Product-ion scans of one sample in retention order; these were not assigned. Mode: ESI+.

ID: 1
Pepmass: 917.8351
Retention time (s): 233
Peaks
169.1326/25
198.1250/31
226.1190/84
227.1049/34
340.1894/26
351.2025/96
367.2394/25
378.2113/33
379.1973/92
380.1963/23
450.2706/27
478.2644/100
479.2666/34
495.2949/24
590.3655/24
591.3499/27
608.3790/44
786.4860/24
804.4909/27
911.5016/44
911.8295/31
917.8369/46

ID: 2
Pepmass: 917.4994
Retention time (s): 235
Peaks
169.1354/23
198.1245/33
226.1181/100
226.1525/20
227.1190/23
268.1636/19
283.1302/19
297.1574/20
310.2137/19
340.1844/23
351.2008/72
379.1978/65
452.2146/25
478.2688/72
495.2957/28
590.3676/24
591.3455/22
608.3806/30
740.4419/24
786.4877/33
804.5001/20
917.4996/48

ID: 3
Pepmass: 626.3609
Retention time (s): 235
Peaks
159.1108/4
183.1489/4
233.1290/11
234.1270/5
248.9752/4
258.8561/3
279.1696/3
339.2065/4
351.9566/5
354.1716/8
360.2175/3
376.1850/5
453.2420/4
477.9914/5
478.0851/3
478.5003/4
478.9918/4
490.9484/3
541.0048/5
622.0276/7
623.0319/100
624.0381/34

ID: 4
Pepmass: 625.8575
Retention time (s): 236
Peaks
126.9997/2
289.9499/3
291.9483/3
309.9572/3
332.9500/3
354.1826/5
374.9662/2
394.9657/4
395.9648/2
413.9758/3
415.9770/3
416.9760/2
417.9731/4
456.9824/3
476.9940/3
478.9962/5
540.0151/6
541.0078/19
559.0172/4
622.0306/27
623.0312/100
624.0333/33

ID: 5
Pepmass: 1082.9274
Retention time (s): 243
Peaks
197.1296/56
230.1129/48
252.1078/46
280.1649/89
298.1772/64
356.1948/91
415.2544/50
426.2367/77
485.2380/98
701.3724/59
729.4025/46
757.9197/68
784.9381/86
785.4424/80
839.4479/77
839.9493/62
862.4749/100
863.4830/58
933.5149/50
988.0406/47
1043.0577/46
1052.5576/56

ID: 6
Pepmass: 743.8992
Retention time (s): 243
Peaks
129.1035/13
181.0997/13
185.0920/21
199.1066/13
226.1180/28
242.1161/15
244.1665/49
245.1292/17
268.1300/100
269.1307/17
286.1396/73
339.2037/13
353.2142/14
371.2316/23
381.2126/30
399.2234/23
507.2259/46
508.2262/15
582.3628/31
732.3395/18
733.3438/18
743.9031/15

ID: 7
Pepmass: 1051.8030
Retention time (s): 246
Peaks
126.0562/24
138.0541/56
139.0561/7
168.0649/42
186.0757/47
204.0857/65
205.0939/10
205.1151/6
227.1761/13
228.1287/7
264.1110/7
366.1397/100
367.1454/10
448.2334/8
454.2946/6
572.3300/10
589.3705/6
731.2878/6
785.9326/6
824.4954/13
863.4926/6
866.4706/7

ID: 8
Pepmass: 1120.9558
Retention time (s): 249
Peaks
227.1761/85
243.1114/42
372.1537/37
415.2583/68
426.2352/72
469.2786/48
572.3274/41
572.8258/54
598.3221/59
711.4012/57
740.3812/42
757.9126/38
784.9440/100
785.4455/48
785.9443/38
815.4697/45
862.4786/91
866.9686/40
895.9796/46
896.4960/66
1052.5892/36
1120.9575/61

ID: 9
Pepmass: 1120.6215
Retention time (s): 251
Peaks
169.1322/52
197.1279/40
199.1807/60
205.1189/47
227.1741/57
243.1104/50
252.1067/41
280.1649/41
298.1769/53
408.2183/40
426.2334/61
469.2842/46
572.3242/49
598.3198/84
691.3461/40
711.3989/43
757.9175/66
784.9420/79
785.4383/73
862.4753/100
1108.6160/42
1120.6271/46

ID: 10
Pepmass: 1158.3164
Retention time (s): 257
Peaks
199.1814/60
227.1749/100
298.1779/30
340.2567/26
415.2557/34
426.2333/56
572.3325/28
582.3627/28
694.3738/30
711.4034/41
784.9433/55
785.4379/59
824.4866/30
862.4837/61
863.4836/31
871.5004/28
952.5302/39
953.0248/26
953.0518/27
1143.6465/89
1144.6564/62
1158.3091/87

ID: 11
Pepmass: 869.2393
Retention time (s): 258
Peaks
136.0758/33
169.1331/42
183.1492/40
199.1801/83
205.1181/66
211.1437/46
227.1752/100
230.1135/38
252.1082/45
280.1661/83
282.1791/31
298.1761/33
365.2078/34
426.2353/37
448.2279/50
464.2314/30
519.2645/38
572.3309/30
691.3536/29
711.3970/36
729.4017/61
862.4796/66

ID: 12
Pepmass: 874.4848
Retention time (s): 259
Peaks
86.0971/16
110.0731/13
169.1363/14
183.1496/20
199.1792/50
205.1150/12
211.1438/21
227.1757/100
228.1355/18
243.1101/13
252.1103/14
280.1649/27
298.1763/14
341.2158/13
415.2537/20
426.2346/12
448.2294/14
485.2350/15
572.3286/17
729.4000/15
862.4761/26
863.4961/12

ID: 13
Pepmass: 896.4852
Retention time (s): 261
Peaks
86.0978/15
110.0722/21
157.1337/65
169.1334/15
185.1298/84
199.1805/17
200.1821/11
205.1188/13
227.1762/37
228.1333/16
230.1119/15
252.1011/11
258.1106/12
298.2129/100
325.1815/15
341.2170/12
372.1612/18
448.2322/13
525.3334/13
729.4063/17
778.0750/12
862.4662/18

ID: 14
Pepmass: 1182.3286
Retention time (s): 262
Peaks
157.1347/17
185.1297/71
280.1633/14
298.2123/100
411.2980/15
415.2530/16
426.2325/31
485.2318/16
525.3403/18
782.4460/19
784.9436/28
785.4417/29
785.9371/19
862.4745/39
906.5241/15
988.0533/21
988.5547/20
1008.6080/17
1143.6519/50
1144.6522/36
1145.6580/19
1182.3292/33

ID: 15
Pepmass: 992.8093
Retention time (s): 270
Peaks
136.0756/44
169.1340/87
183.1484/30
197.1266/82
205.1191/68
211.1440/42
230.1145/40
280.1670/100
298.1751/56
325.1851/37
365.2079/29
396.2238/36
426.2329/60
495.2924/40
509.3015/34
572.3314/61
603.8496/33
608.3819/46
721.4626/40
729.3997/47
862.4730/62
933.5208/29

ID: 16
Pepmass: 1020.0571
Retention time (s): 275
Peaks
110.0720/26
143.1178/38
169.1338/77
171.1129/26
183.1486/29
197.1281/66
211.1443/24
252.1080/23
268.1659/28
313.1855/26
325.1863/100
326.1899/23
396.2237/82
415.2517/26
448.2274/24
509.3054/54
572.3304/26
572.8289/25
622.3896/26
862.4740/29
977.5280/36
977.7772/32

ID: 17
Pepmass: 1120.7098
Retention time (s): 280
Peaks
183.1503/24
211.1435/61
217.1347/27
226.1192/100
268.1664/53
282.1805/27
318.1418/33
340.1647/30
344.1963/24
367.2337/34
410.2404/40
411.2370/21
437.2192/21
453.2426/33
473.2378/44
480.3177/21
566.3287/33
578.2939/30
776.4661/26
889.5503/22
1037.5455/34
1038.0525/24

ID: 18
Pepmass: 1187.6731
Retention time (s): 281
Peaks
110.0736/27
169.1329/27
183.1489/45
197.1300/43
211.1445/100
226.1180/57
280.1671/46
298.1736/33
323.1791/30
354.1744/34
408.2289/24
426.2363/41
427.2332/23
436.2559/49
453.2463/26
572.3319/27
785.4442/35
862.4749/40
946.5577/39
1143.6525/70
1144.6545/58
1145.6400/25

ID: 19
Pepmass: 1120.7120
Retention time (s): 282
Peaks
136.0758/35
169.0963/33
183.1485/62
211.1445/65
226.1182/100
227.1207/24
233.1281/30
245.1299/26
268.1648/76
282.1818/23
318.1448/39
324.2260/24
340.1617/36
367.2340/32
410.2392/52
453.2468/34
473.2372/42
578.2932/28
683.3854/24
1037.5420/30
1038.0519/35
1038.5483/26

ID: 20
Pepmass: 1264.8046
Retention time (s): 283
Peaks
169.0964/36
183.1486/42
211.1449/50
226.1187/100
268.1665/43
318.1475/37
340.1637/25
367.2324/34
410.2412/59
437.2270/22
453.2421/27
465.2130/42
473.2419/55
480.3172/25
566.3254/29
578.2991/24
974.0071/27
974.5056/32
1071.5648/39
1072.0541/54
1072.5688/27
1073.0630/35

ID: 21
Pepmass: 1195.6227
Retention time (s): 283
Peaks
169.0989/33
169.1355/33
183.1486/67
211.1440/70
226.1185/100
233.1280/38
245.1290/33
268.1653/62
282.1794/39
318.1442/42
367.2340/77
410.2392/59
437.2132/35
453.2414/46
465.2106/34
473.2391/56
566.3330/44
1038.0477/41
1135.6001/57
1136.1063/66
1136.6038/49
1143.6339/39

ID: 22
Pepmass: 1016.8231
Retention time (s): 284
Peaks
136.0765/27
169.1336/100
183.1473/37
197.1288/77
198.1272/22
205.1206/39
211.1444/31
280.1662/31
282.1790/37
325.1854/64
365.2097/29
396.2235/73
408.2192/26
426.2349/42
509.3063/35
572.3265/32
592.3456/31
622.3875/23
705.4283/28
729.4049/38
740.3723/26
862.4741/38

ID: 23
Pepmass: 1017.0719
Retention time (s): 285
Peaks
136.0753/22
169.1338/100
183.1487/47
197.1288/69
205.1175/25
211.1458/40
226.1190/24
252.1082/19
280.1641/17
282.1799/22
298.1754/22
300.1895/28
325.1854/40
396.2261/36
426.2359/19
453.2509/17
509.3111/24
592.3472/22
622.3929/27
784.9383/17
862.4802/26
863.4797/21

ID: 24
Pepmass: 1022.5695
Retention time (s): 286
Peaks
86.0966/11
169.1339/100
170.1336/13
183.1505/32
197.1293/45
211.1454/61
226.1193/48
252.1040/14
282.1842/15
313.1872/12
325.1869/19
396.2242/20
397.2308/17
415.2510/11
509.3078/19
539.3490/13
561.3046/10
615.3504/16
622.3901/14
705.4155/12
784.9390/11
973.7927/12

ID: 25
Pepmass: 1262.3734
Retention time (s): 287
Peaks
169.0981/60
183.1501/46
211.1432/46
226.1176/100
233.1293/39
245.1318/42
268.1669/86
282.1817/37
340.1633/39
367.2319/66
410.2380/89
437.2213/35
473.2377/40
480.3153/37
566.3273/46
578.2989/47
579.3063/35
973.5095/38
974.0093/36
1071.5570/47
1072.0627/72
1072.5630/61

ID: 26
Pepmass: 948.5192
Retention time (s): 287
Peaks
110.0733/20
136.0752/14
159.0905/11
183.1480/26
185.0922/23
187.1430/11
211.1427/41
217.1376/13
226.1170/39
245.1246/11
268.1277/100
286.1424/79
287.1429/12
326.2060/23
353.2216/15
354.1756/11
363.2048/13
371.2314/23
381.2154/61
399.2241/47
507.2211/17
948.5143/46

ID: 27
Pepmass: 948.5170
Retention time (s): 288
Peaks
110.0718/10
157.0962/14
183.1493/19
185.0918/21
211.1434/42
217.1333/15
226.1185/23
242.1116/10
245.1267/14
268.1286/100
269.1320/11
286.1387/74
326.2063/25
339.2012/13
353.2158/13
363.2042/10
371.2283/31
381.2128/58
382.2136/13
399.2230/39
507.2244/27
948.5138/28

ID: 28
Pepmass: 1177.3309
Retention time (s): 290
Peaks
169.0984/30
183.1492/75
197.1287/29
211.1451/81
226.1179/65
233.1293/43
245.1250/38
261.1250/46
268.1651/30
324.2308/31
340.1620/40
367.2334/36
410.2366/100
437.2202/47
465.2151/41
578.3077/36
622.8650/35
973.5015/49
973.9951/60
1071.5562/47
1072.0619/72
1072.5651/58

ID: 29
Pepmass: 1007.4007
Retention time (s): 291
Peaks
169.0984/44
183.1482/45
198.1225/27
211.1444/44
217.1312/44
226.1187/100
261.1225/28
268.1602/25
318.1438/25
324.2306/22
340.1594/30
344.1934/23
367.2303/25
410.2388/81
436.2558/24
437.2160/28
453.2448/25
473.2422/30
566.3226/26
584.8066/34
677.3909/25
942.4957/23

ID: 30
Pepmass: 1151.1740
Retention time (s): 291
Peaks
169.0983/34
183.1497/53
211.1456/60
226.1190/100
244.1641/33
245.1285/37
261.1219/32
268.1647/47
318.1457/31
340.1626/67
367.2355/40
410.2395/68
453.2480/45
465.2153/31
473.2395/58
566.3271/42
578.2990/42
584.3062/65
683.3724/34
776.4639/31
889.5515/34
942.4910/40

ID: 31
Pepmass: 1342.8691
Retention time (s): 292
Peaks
183.1487/66
211.1425/82
226.1188/74
233.1268/47
268.1680/62
318.1443/60
340.1618/79
367.2361/59
410.2397/100
436.2579/41
465.2163/49
473.2398/39
523.3264/39
566.3273/62
578.3171/40
584.3104/58
584.8097/51
671.3943/59
682.3668/48
682.8745/51
889.5446/52
1167.5952/51

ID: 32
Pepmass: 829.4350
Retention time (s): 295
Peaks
120.0805/14
136.0741/16
169.1369/15
183.1485/31
198.1250/30
211.1452/26
217.1313/27
226.1181/100
233.1295/15
244.1648/12
245.1302/25
323.1685/19
327.1601/13
339.2041/12
340.1795/22
354.1770/13
410.2392/12
453.2495/13
507.2236/13
578.3082/15
660.3433/19
676.4305/12

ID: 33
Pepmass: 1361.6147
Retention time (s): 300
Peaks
169.0984/16
183.1515/21
211.1444/44
226.1182/100
268.1655/29
282.1802/19
323.1715/17
327.1650/23
354.1756/17
367.2339/26
410.2396/19
436.2544/34
437.2178/13
437.2499/15
453.2465/24
480.3206/23
511.2848/17
566.3273/15
624.3704/26
1059.6248/19
1143.6642/19
1144.6407/17

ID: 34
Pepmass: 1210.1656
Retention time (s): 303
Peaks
183.1495/37
198.1221/21
211.1440/47
226.1198/100
245.1259/13
268.1661/26
282.1817/14
323.1695/25
324.2233/15
327.1664/14
367.2302/17
410.2406/23
436.2533/27
453.2455/15
470.2467/16
473.2345/15
480.3160/14
511.2880/22
566.3239/14
624.3795/16
1059.6189/15
1143.6442/22

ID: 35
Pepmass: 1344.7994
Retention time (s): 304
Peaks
169.0984/13
183.1496/26
197.1232/13
198.1269/15
211.1434/38
226.1165/100
227.1210/14
245.1275/16
261.1248/13
268.1598/15
340.1807/15
367.2345/18
396.2256/17
408.2586/19
410.2329/15
436.2556/27
453.2494/31
511.2909/15
523.3201/18
565.2994/13
624.3659/20
711.4164/14

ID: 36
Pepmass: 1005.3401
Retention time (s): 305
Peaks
110.0708/13
115.0858/10
169.1319/11
183.1486/30
197.1271/12
198.1234/19
211.1444/38
226.1183/100
227.1183/10
245.1311/10
268.1648/13
323.1665/14
327.1651/10
340.1639/11
354.1794/11
367.2361/9
410.2373/14
436.2548/18
453.2459/9
507.2259/10
598.3094/10
624.3666/14

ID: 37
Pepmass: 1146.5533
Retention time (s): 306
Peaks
183.1480/48
198.1220/18
203.1216/20
211.1445/36
226.1183/100
226.1541/16
268.1631/19
309.1566/19
323.1727/18
339.2006/14
354.1750/15
367.2346/14
410.2386/16
426.2348/14
436.2550/37
453.2405/14
511.2858/18
572.3257/16
598.3018/24
624.3714/16
946.5328/17
1059.6205/18

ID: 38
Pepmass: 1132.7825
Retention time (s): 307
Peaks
183.1499/38
198.1229/19
211.1436/50
226.1171/100
268.1276/45
286.1391/32
309.1581/19
323.1718/32
363.2042/19
371.2280/22
381.2163/29
399.2233/34
422.2361/18
436.2564/64
453.2436/18
507.2193/20
511.2840/41
598.3060/18
624.3753/23
660.3384/18
946.5290/19
1060.6072/20

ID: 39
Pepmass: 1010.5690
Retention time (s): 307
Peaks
183.1498/44
197.1288/17
198.1244/26
211.1434/48
226.1181/100
227.1217/15
323.1728/33
324.2271/13
325.1864/13
327.1675/14
339.2003/16
354.1756/25
381.2106/12
436.2556/41
453.2451/21
470.2403/16
507.2266/15
511.2884/14
572.3249/13
598.3054/14
624.3657/26
862.4736/12

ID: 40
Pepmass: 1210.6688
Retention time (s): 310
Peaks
183.1487/66
185.0914/18
197.1253/27
198.1237/38
211.1430/56
226.1179/100
268.1299/52
286.1406/59
323.1737/29
327.1667/26
354.1798/21
371.2278/26
381.2140/41
399.2202/38
408.2565/21
436.2527/50
507.2259/26
511.2846/28
529.2962/40
598.2997/18
624.3674/22
697.3712/18

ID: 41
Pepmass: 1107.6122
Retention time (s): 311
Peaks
169.1346/19
183.1470/43
185.0908/15
197.1276/19
198.1232/21
211.1434/35
217.1357/24
226.1193/100
268.1356/16
286.1370/29
323.1707/29
339.2025/18
371.2290/18
381.2148/30
399.2164/24
410.2349/14
436.2524/43
438.2575/14
453.2413/19
598.3013/25
624.3715/21
697.3665/14

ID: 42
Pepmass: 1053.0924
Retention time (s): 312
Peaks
169.1331/26
183.1476/37
197.1292/16
198.1233/29
211.1434/34
217.1349/16
226.1167/100
245.1263/22
268.1278/15
286.1360/15
323.1690/25
354.1794/19
382.2148/14
408.2603/18
436.2596/16
440.2497/16
453.2422/23
470.2398/15
511.2861/26
533.3060/15
598.3036/17
624.3686/19

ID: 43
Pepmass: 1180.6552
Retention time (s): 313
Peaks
183.1486/51
187.1465/15
211.1438/100
217.1360/16
226.1191/78
226.1568/16
268.1300/53
286.1403/55
340.1647/16
354.1743/14
360.1943/76
371.2249/24
381.2162/26
399.2251/25
410.2363/19
436.2513/27
453.2510/22
470.2445/15
488.2498/16
507.2245/21
598.2982/18
1180.6486/42

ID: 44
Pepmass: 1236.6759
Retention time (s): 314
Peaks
198.1241/12
226.1179/100
227.1231/11
268.1289/29
286.1390/14
323.1718/23
327.1659/12
341.1821/89
342.1854/18
371.2290/12
381.2118/24
399.2200/17
436.2553/32
511.2844/13
598.2953/14
624.3755/19
697.3707/10
887.4725/13
905.4778/19
906.4836/10
1059.6172/28
1060.6223/11

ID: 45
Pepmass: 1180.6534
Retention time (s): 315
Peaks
101.0702/14
115.0882/11
169.1331/18
183.1495/34
198.1252/12
211.1444/41
226.1189/100
227.1182/18
268.1668/13
323.1720/17
354.1741/12
360.1918/21
381.2155/14
399.2225/15
436.2515/26
470.2470/12
511.2905/11
572.3231/11
598.2964/11
624.3616/13
1059.6243/13
1143.6564/20

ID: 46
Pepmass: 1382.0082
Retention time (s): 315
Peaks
211.1439/45
226.1179/64
268.1619/47
299.2076/36
367.2322/51
410.2355/63
453.2409/37
460.2165/39
480.3148/37
566.3303/46
578.2913/66
584.3074/76
682.3756/50
736.3726/41
788.4246/43
961.4731/39
1167.6165/38
1284.6899/41
1285.6930/45
1363.7295/94
1364.7318/100
1365.7417/35

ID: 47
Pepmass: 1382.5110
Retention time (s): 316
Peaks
169.0959/32
183.1485/30
211.1448/50
226.1199/44
268.1649/75
340.1551/35
367.2323/52
410.2393/75
411.2423/43
437.2160/32
453.2429/32
473.2412/35
480.3219/51
566.3245/55
567.3289/36
578.2996/38
677.3874/36
736.3619/50
1284.7002/52
1285.6935/37
1363.7285/100
1364.7251/58

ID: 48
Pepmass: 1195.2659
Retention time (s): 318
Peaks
169.1348/23
183.1491/52
198.1254/28
211.1435/38
226.1175/100
268.1293/74
282.1777/24
286.1404/56
323.1678/38
327.1695/23
354.1707/30
371.2294/29
381.2125/46
399.2230/68
436.2538/59
470.2434/29
511.2921/41
598.2982/24
624.3706/41
1059.6204/40
1143.6537/36
1144.6479/29

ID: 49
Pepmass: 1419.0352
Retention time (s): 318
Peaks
183.1517/11
211.1448/14
226.1182/20
286.1338/14
309.1559/7
318.1817/7
323.1728/33
324.1734/7
371.2299/8
381.2087/13
399.2205/12
400.2310/7
415.2314/37
416.2400/14
436.2545/16
533.3015/7
737.3972/100
738.3998/52
739.4082/18
1059.6395/9
1293.0559/7
1293.3723/7

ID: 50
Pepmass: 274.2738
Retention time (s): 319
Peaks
88.0818/4
106.0854/16
107.0890/3
119.0015/4
154.0081/5
166.9287/4
173.0300/3
186.9950/3
187.0473/4
195.1440/4
200.9486/5
205.0355/3
210.9423/4
216.0548/4
219.0897/4
230.2458/5
235.0180/4
237.0588/3
237.0978/3
256.2591/28
257.2687/11
274.2727/100

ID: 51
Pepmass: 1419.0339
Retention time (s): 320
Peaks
183.1488/14
211.1448/15
226.1195/22
268.1295/13
286.1378/9
323.1694/20
327.1652/7
381.2172/9
415.2349/41
416.2336/8
436.2522/15
511.2923/10
598.3019/7
624.3685/7
697.3634/7
737.3972/100
738.4002/46
739.4062/11
834.5040/8
1059.6138/10
1060.6123/9
1293.3750/7

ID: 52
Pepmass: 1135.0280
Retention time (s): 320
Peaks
115.0859/25
136.0758/17
183.1490/55
198.1227/31
211.1460/77
226.1180/100
286.1416/19
323.1729/38
381.2106/22
399.2223/19
415.2342/19
436.2557/36
453.2468/25
480.3098/20
511.2905/18
624.3644/28
697.3659/27
737.3994/70
738.3963/23
889.5566/22
946.5381/19
1059.6254/20

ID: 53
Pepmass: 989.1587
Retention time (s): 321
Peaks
110.0707/21
183.1481/34
198.1243/19
211.1437/50
226.1187/100
227.1218/16
245.1299/18
252.1049/16
323.1688/33
327.1661/20
339.1999/25
354.1818/22
388.1610/17
436.2556/41
444.2432/16
453.2378/18
470.2484/18
511.2843/27
533.3059/17
598.3007/20
624.3759/25
753.4502/29

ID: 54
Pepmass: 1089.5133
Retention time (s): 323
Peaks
169.1338/17
183.1480/47
198.1225/22
211.1436/48
212.1485/16
226.1180/100
268.1286/41
286.1396/36
323.1685/27
327.1657/26
354.1801/22
371.2280/21
381.2181/21
399.2208/22
408.2585/17
436.2537/27
453.2461/22
470.2436/18
507.2308/25
511.2837/26
598.3058/18
624.3702/18

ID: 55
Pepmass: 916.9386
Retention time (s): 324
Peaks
101.0701/16
110.0718/20
169.1320/17
183.1486/63
198.1224/27
200.1394/16
211.1418/31
226.1176/100
226.1550/17
227.1217/31
323.1730/29
327.1675/31
354.1772/35
436.2525/16
444.2402/18
493.2729/16
507.2349/15
598.3176/19
624.3856/16
640.3752/24
753.4407/26
762.4291/15

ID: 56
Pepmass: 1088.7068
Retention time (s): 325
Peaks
169.1335/21
181.0983/19
183.1503/34
198.1209/21
211.1429/50
226.1179/100
233.1266/18
268.1299/32
286.1434/18
354.1747/28
381.2129/30
382.2114/19
399.2241/40
408.2204/20
436.2502/26
453.2418/19
470.2461/32
507.2215/29
511.2853/18
572.3365/18
946.5346/27
1059.6202/20

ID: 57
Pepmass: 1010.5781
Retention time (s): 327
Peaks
115.0854/18
169.0969/23
169.1316/21
183.1501/26
211.1461/36
226.1189/100
227.1208/13
245.1265/13
323.1760/21
340.1597/22
344.1959/13
354.1799/18
436.2462/16
453.2525/15
460.2259/18
467.2539/12
507.2289/16
566.3248/14
624.3768/22
697.3618/16
862.4712/13
889.5219/12

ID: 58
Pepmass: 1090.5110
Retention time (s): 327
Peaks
183.1493/42
198.1237/35
211.1454/34
226.1173/100
226.1596/20
227.1161/20
268.1279/42
268.1575/17
286.1364/25
309.1575/32
323.1740/26
327.1634/18
339.2044/21
354.1760/24
381.2093/40
422.2429/26
436.2558/36
448.2272/19
511.2854/36
533.3069/17
604.3282/22
624.3682/22

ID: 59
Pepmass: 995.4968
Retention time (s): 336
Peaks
115.0891/14
183.1491/64
211.1448/45
226.1183/100
230.1139/13
268.1284/23
323.1690/16
325.1840/14
327.1665/23
354.1733/16
410.2338/13
436.2558/15
453.2411/18
466.2505/16
511.2826/26
533.2928/18
598.2912/20
624.3699/15
640.3741/15
720.9001/14
862.4693/14
909.8298/13

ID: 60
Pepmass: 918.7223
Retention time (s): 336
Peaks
115.0877/19
169.1336/22
183.1474/45
211.1420/42
226.1181/100
226.1465/21
245.1269/29
257.1233/19
323.1684/24
325.1854/22
354.1755/19
410.1694/17
436.2530/29
507.2146/23
511.2899/32
584.3314/17
624.3716/20
631.3773/19
640.3676/18
640.8888/31
697.3620/18
717.4161/19

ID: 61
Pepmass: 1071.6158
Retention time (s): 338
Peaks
110.0694/15
183.1490/27
198.1226/22
211.1438/39
226.1189/100
226.1550/24
227.1190/15
230.1113/14
257.1348/13
268.1652/13
282.1822/16
327.1789/14
339.2006/13
354.1775/15
355.1830/16
436.2546/20
439.2396/13
598.3098/22
640.3759/14
640.8766/16
697.3639/15
697.4099/15

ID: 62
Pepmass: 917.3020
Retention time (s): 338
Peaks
101.0730/15
110.0707/21
183.1493/40
195.1150/15
198.1221/19
211.1442/44
226.1181/100
226.1548/20
227.1181/16
245.1248/32
323.1719/34
325.1843/22
354.1802/34
436.2536/32
444.2367/17
473.2398/14
507.2184/15
511.2870/20
565.3088/15
663.4274/15
685.3685/14
697.3633/15

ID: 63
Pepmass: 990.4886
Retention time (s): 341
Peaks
115.0879/15
183.1497/39
198.1264/13
205.1147/14
211.1421/21
212.1487/13
226.1176/100
226.1578/13
227.1168/20
252.1116/21
268.1638/13
294.1862/27
323.1723/21
327.1690/15
340.2078/14
396.2203/18
422.2326/13
533.3051/15
604.8293/14
626.3924/13
697.3766/13
785.4426/15

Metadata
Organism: Homo sapiens
Mass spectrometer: maXis
This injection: extract: methanol-water (4:1); method: positive ESI, C18 RP-UPLC, maXis Impact, 5 uL injection; clinical group: healthy; material: breast milk
Accession: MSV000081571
